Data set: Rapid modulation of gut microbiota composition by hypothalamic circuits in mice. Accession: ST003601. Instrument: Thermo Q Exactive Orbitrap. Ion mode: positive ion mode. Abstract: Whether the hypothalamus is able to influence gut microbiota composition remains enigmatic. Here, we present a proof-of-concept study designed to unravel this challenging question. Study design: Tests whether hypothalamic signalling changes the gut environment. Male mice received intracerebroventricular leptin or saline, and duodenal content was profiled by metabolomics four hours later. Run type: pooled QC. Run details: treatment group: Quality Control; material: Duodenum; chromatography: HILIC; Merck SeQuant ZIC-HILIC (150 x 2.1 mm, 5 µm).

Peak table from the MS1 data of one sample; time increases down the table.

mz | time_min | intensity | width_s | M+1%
132.1182 | 8.72 | 4.0e5 | 19 | -
132.1375 | 8.72 | 3.3e5 | 29 | -
371.2282 | 8.72 | 3.1e5 | 10 | -
472.3136 | 8.72 | 2.9e5 | 10 | -
515.3177 | 8.72 | 2.6e5 | 19 | -
132.0661 | 8.72 | 1.8e5 | 19 | -
101.0710 | 8.72 | 1.2e5 | 48 | -
161.0919 | 8.77 | 1.8e6 | 10 | -
133.1085 | 8.77 | 1.4e6 | 22 | -
701.5585 | 8.77 | 1.4e6 | 13 | -
346.2161 | 8.77 | 1.9e5 | 13 | -
405.2135 | 8.77 | 1.3e5 | 35 | -
721.5849 | 8.82 | 8.3e5 | 10 | -
442.2654 | 8.82 | 4.5e5 | 16 | -
330.2017 | 8.82 | 2.4e5 | 16 | -
184.0644 | 8.82 | 2.0e5 | 16 | -
144.0807 | 8.88 | 1.7e6 | 23 | -
84.0807 | 8.88 | 1.6e6 | 19 | -
383.2283 | 8.88 | 8.9e5 | 13 | -
74.0964 | 8.88 | 8.6e5 | 32 | -
391.2004 | 8.88 | 6.6e5 | 16 | -
79.0291 | 8.88 | 6.3e5 | 58 | -
60.0447 | 8.88 | 5.0e5 | 45 | -
560.3076 | 8.88 | 4.9e5 | 23 | 25
359.1030 | 8.88 | 4.5e5 | 13 | -
474.2916 | 8.88 | 3.0e5 | 10 | -
112.0756 | 8.88 | 2.4e5 | 19 | -
246.1331 | 8.88 | 2.4e5 | 26 | -
431.2499 | 8.88 | 2.1e5 | 23 | -
200.1645 | 8.88 | 2.0e5 | 26 | -
192.1018 | 8.88 | 1.7e5 | 23 | -
389.1845 | 8.88 | 1.6e5 | 13 | -
878.5329 | 8.88 | 1.6e5 | 13 | -
69.0448 | 8.88 | 1.4e5 | 45 | -
70.0652 | 8.88 | 1.4e5 | 19 | -
157.0971 | 8.88 | 1.1e5 | 45 | -
431.2683 | 8.88 | 9.6e4 | 32 | -
274.1757 | 8.93 | 1.2e6 | 19 | 12
417.2339 | 8.93 | 9.9e5 | 19 | -
134.1174 | 8.93 | 6.7e5 | 10 | -
